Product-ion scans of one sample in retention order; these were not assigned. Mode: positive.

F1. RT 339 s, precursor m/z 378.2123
**>25%** 99.118 101.062 111.087 113.122 115.029 141.104 157.136 248.282 360.255 361.206
**5-25%** 87.099 93.126 123.061 125.110 131.127 139.183 142.170 151.174 153.147 155.201 159.101 195.124 231.198 232.276 262.277 263.158 280.200 290.233 297.228 318.277 320.241 322.234 342.197 343.218 350.281 359.231

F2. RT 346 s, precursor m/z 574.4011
**>25%** 539.380 556.539 557.374
**5-25%** 123.131 153.150 165.193 179.017 181.135 195.131 253.077 311.072 355.144 401.133 411.279 444.351 487.444 497.323 499.346 500.483 511.308 513.483 514.386 515.247 516.384 521.337 523.329 524.741 538.754 555.553
**<5%** 254.998 295.240 385.331 442.213 443.178 453.216 544.340

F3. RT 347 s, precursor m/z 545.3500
**>25%** 527.394 528.388
**5-25%** 183.215 184.148 240.092 266.217 268.150 281.210 285.203 299.087 301.210 303.155 328.283 341.223 355.277 357.258 363.189 371.147 373.174 375.221 381.346 385.290 405.256 413.355 415.285 422.343 455.399 457.389 469.479 485.044 486.759 487.456 501.359 505.108 510.335 536.308

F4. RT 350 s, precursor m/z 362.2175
**>25%** 344.341 345.209 362.214
**5-25%** 97.107 99.061 100.938 111.149 113.056 115.117 123.152 141.102 157.168 171.126 232.289 260.001 287.067 299.197 302.342 311.260 326.362 327.251
**<5%** 95.059 107.059 133.151 137.178 139.176 153.156 177.217 202.805 274.283 275.199 288.313 295.260 301.194 317.245 320.127

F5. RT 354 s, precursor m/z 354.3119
**>25%** 336.203 337.220
**5-25%** 103.057 172.126 196.178 209.073 238.217 266.159 267.133 280.243 295.245 296.209 308.259 318.360 319.310 326.201
**<5%** 95.121 109.101 137.108 181.109 183.119 211.213 222.158 223.164 224.166 239.148 240.147 251.115 255.294 265.234 282.170 292.260 293.347 297.209 309.208 310.275

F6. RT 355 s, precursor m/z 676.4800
**>25%** 618.449
**5-25%** 617.580 676.487
**<5%** 190.110 546.441 616.343 641.399 658.434 659.483

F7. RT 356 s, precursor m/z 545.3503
**>25%** 487.126 527.388 528.352
**5-25%** 184.167 187.025 195.246 197.175 207.107 209.146 225.230 239.149 243.224 281.255 323.253 325.278 353.261 355.266 358.982 372.107 413.204 415.469 417.363 423.694 431.353 445.339 457.245 468.408 469.243 481.372 482.363 485.340 499.572 501.474 510.288 526.372 536.541

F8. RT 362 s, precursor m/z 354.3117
**>25%** 336.212 337.244
**5-25%** 99.081 103.135 116.105 155.102 194.105 210.137 221.180 223.228 224.164 237.015 238.029 251.242 265.946 267.025 280.248 281.248 292.221 293.158 294.189 295.167 296.307 308.255 318.331 319.088 320.206 324.251
**<5%** 151.191 181.173 183.115 209.078 255.135 283.073 310.310 326.363

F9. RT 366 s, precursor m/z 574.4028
**>25%** 539.255 556.444 557.305
**5-25%** 123.130 252.998 255.194 295.176 309.204 313.132 368.902 383.185 401.333 444.364 472.843 481.383 487.449 497.271 499.358 513.855 516.498 521.345 523.332 530.337 537.604 544.850 555.485 565.647
**<5%** 169.109 181.196 209.175 283.349 315.230 384.266 455.182 515.416 528.617

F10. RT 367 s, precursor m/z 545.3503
**>25%** 509.889 526.495 527.399 528.265
**5-25%** 156.929 171.072 197.084 212.196 231.167 239.060 245.273 249.169 251.096 254.929 286.259 314.004 319.264 345.367 354.347 357.206 363.271 413.144 415.177 427.094 431.482 458.343 465.373 472.435 481.486 485.264 487.466 489.345
**<5%** 159.173 263.327 409.352 486.270

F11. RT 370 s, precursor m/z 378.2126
**>25%** 99.062 113.068 115.147 157.116 248.277 360.303 361.258
**5-25%** 95.111 109.066 111.143 121.146 123.152 139.127 142.065 155.202 159.111 165.091 171.148 173.101 179.184 181.182 187.140 191.139 262.323 265.202 311.204 318.217 319.314 321.182 322.264 343.344
**<5%** 234.159 251.186 267.192 273.197 320.299

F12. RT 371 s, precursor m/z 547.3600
**>25%** 529.456 530.373
**5-25%** 268.236 341.365 361.230 387.688 417.338 459.347 473.392 485.522 487.353 488.559 489.305 491.524 501.488 503.367 511.591 512.427 519.576 528.699 538.513
**<5%** 137.129 205.261 279.235 281.282 307.218 317.258 343.200 347.226 359.338 363.242 433.108 447.442 449.122 465.379 484.397

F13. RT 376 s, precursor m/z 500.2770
**>25%** 359.279 482.314
**5-25%** 483.256
**<5%** 267.290 285.199 439.363 441.394 465.300 481.524

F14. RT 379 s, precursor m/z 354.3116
**>25%** 116.050 308.337 336.236 337.311
**5-25%** 103.047 123.139 164.167 175.177 196.138 266.130 267.086 280.323 294.176 295.162 296.251 309.339 318.362
**<5%** 121.101 137.145 151.049 153.140 169.080 179.159 209.128 210.244 222.221 224.062 226.112 227.109 239.304 247.158 252.168 279.181 297.307 302.206 326.096

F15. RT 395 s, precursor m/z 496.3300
**>25%** 184.082 477.354 478.311
**5-25%** 104.073 185.042 186.066 476.342 496.335
**<5%** 105.111 479.292

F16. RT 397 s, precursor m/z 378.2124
**>25%** 97.077 99.062 101.076 113.153 115.137 141.094 248.177 360.341 361.289
**5-25%** 117.046 121.121 123.133 125.065 131.121 139.165 147.081 155.185 157.129 159.166 171.082 203.161 229.177 231.133 287.007 290.206 295.195 301.312 311.288 315.345 318.188 320.653 324.302 332.303 342.256 343.239 363.120

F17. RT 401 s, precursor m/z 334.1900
**>25%** 97.060 171.149 280.337 316.165 317.236
**5-25%** 99.070 101.134 109.069 111.134 123.150 125.157 127.091 131.117 141.104 149.143 151.119 153.061 157.166 167.155 169.217 180.175 189.145 204.195 215.194 257.233 267.312 274.294 276.217 288.191 298.316 299.246 306.244
**<5%** 143.047 175.186 232.064 281.102

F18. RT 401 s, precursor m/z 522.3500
**>25%** 184.074 185.077 186.078
**5-25%** 522.348
**<5%** 104.107 504.336

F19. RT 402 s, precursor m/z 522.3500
**>25%** 184.054 185.050 504.351
**5-25%** 186.036 503.400 522.344
**<5%** 125.073 502.326 505.245

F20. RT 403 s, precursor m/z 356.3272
**>25%** 320.256
**5-25%** 109.100 118.154 275.944 278.058 315.046
**<5%** 128.030 190.084 211.234

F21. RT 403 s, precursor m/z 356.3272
**>25%** 320.243 338.288 339.251
**5-25%** 177.070 181.116 239.212 255.138 256.236 268.171 282.209 295.258 296.216 296.981 299.147 310.289 311.243 315.244 321.340
**<5%** 118.087 139.119 165.048 179.176 183.133 199.236 217.256 223.211 241.262 257.218 259.021 264.301 272.255 292.210 298.252 300.114 326.233 347.897

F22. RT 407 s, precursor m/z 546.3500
**>25%** 104.107 184.074 185.077
**5-25%** 105.110 186.078 528.335 546.345
**<5%** 125.000 258.110 527.331

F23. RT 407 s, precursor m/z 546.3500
**>25%** 184.078 527.425 528.383
**5-25%** 185.076 529.398
**<5%** 186.084 526.413

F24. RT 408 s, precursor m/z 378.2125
**>25%** 97.048 99.004 101.045 113.015 115.012 141.042 157.044 248.202 360.298 361.153
**5-25%** 83.109 93.118 111.100 123.109 125.068 126.980 132.073 139.122 142.117 155.143 191.097 229.035 231.177 286.928 289.322 290.288 292.252 311.298 318.043 318.961 332.375 334.303 336.264 342.132 343.186 369.736

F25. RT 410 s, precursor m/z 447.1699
**>25%** 336.182 391.091 392.071
**5-25%** 169.114 215.202 216.115 223.056 242.256 258.986 272.244 279.128 280.158 318.167 335.099 413.286 429.333 430.365 431.276
**<5%** 114.946 177.147 224.028

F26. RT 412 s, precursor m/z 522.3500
**>25%** 504.332
**5-25%** 184.070 185.052 186.074 503.404 522.351
**<5%** 502.374 504.938

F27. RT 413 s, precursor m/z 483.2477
**>25%** 104.107 184.074 483.249
**5-25%** 146.982 337.274 464.314
**<5%** 105.110 125.000 185.077 258.110 299.258 359.256 405.239 439.222 465.318

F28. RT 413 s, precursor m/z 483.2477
**>25%** 184.077 464.381 465.359
**5-25%** 104.102 146.964
**<5%** 105.142 185.090 337.317 359.270 439.329 466.383

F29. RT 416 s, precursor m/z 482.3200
**>25%** 184.089 464.363
**5-25%** 104.123
**<5%** 147.005 337.394 359.282 465.148

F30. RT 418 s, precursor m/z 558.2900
**>25%** 104.107 499.222 558.293
**5-25%** 502.260
**<5%** 133.086 162.956 283.264 319.194 443.188 455.187

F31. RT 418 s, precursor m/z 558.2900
**>25%** 499.240
**5-25%** 506.936 540.321 541.339
**<5%** 283.240 371.131 372.203 455.238 497.151 500.247 502.351 523.402 549.966

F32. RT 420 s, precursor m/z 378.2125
**>25%** 97.112 99.091 101.130 113.101 123.130 157.160 248.136 360.382 361.255
**5-25%** 111.129 137.128 139.115 142.104 151.157 155.120 159.162 162.159 171.169 177.094 178.175 185.180 194.186 195.180 219.135 220.141 272.286 290.242 301.144 311.194 315.203 318.297 335.735 342.363 343.269 350.346 370.006

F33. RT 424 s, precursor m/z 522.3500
**>25%** 504.370
**5-25%** 184.037 185.166 461.187 486.428
**<5%** 186.133 458.500 462.299 468.431 502.443 505.363

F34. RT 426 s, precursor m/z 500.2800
**>25%** 457.233
**5-25%** 439.223 500.276
**<5%** 120.966 145.998 164.009 195.003 337.274 359.256 377.266

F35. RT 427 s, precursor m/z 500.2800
**>25%** 439.249 457.253
**5-25%** 482.311 483.350
**<5%** 377.289 439.878 481.676

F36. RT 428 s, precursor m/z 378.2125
**>25%** 97.091 99.065 101.051 113.017 115.150 141.161 156.978 248.211 360.338 361.194
**5-25%** 111.121 123.153 124.064 125.053 134.908 137.096 139.043 142.146 151.122 159.167 165.149 171.006 177.165 222.271 231.199 252.272 264.224 301.174 318.142 319.075 320.025 332.235 342.416 343.247 359.674
**<5%** 117.084

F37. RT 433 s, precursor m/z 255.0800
**>25%** 213.037
**5-25%** 191.107 195.138 219.101 237.112 237.184

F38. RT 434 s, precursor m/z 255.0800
**>25%** 195.123 219.090 237.157
**5-25%** 167.202 197.115 209.130 213.168 227.225
**<5%** 111.147 113.076 123.145 125.015 143.067 149.157 153.078 165.081 169.126 171.207 177.120 179.178 181.091 183.171 185.122 191.144 196.148 199.145 211.122

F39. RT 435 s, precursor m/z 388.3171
**>25%** 371.175
**5-25%** 255.974 353.106 370.206
**<5%** 98.978 111.121 113.071 137.134 139.107 141.028 167.072 169.186 173.123 181.033 183.121 203.158 219.261 227.214 236.183 254.964 270.165 278.139 300.275 310.216 311.319 313.302 325.105 328.217 331.174 342.180 344.300

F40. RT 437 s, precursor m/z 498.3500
**>25%** 184.074 185.077 186.078
**<5%** 104.107 124.999 480.336 498.347

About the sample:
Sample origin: Homo sapiens
Acquired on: LTQ Velos ETD
Sample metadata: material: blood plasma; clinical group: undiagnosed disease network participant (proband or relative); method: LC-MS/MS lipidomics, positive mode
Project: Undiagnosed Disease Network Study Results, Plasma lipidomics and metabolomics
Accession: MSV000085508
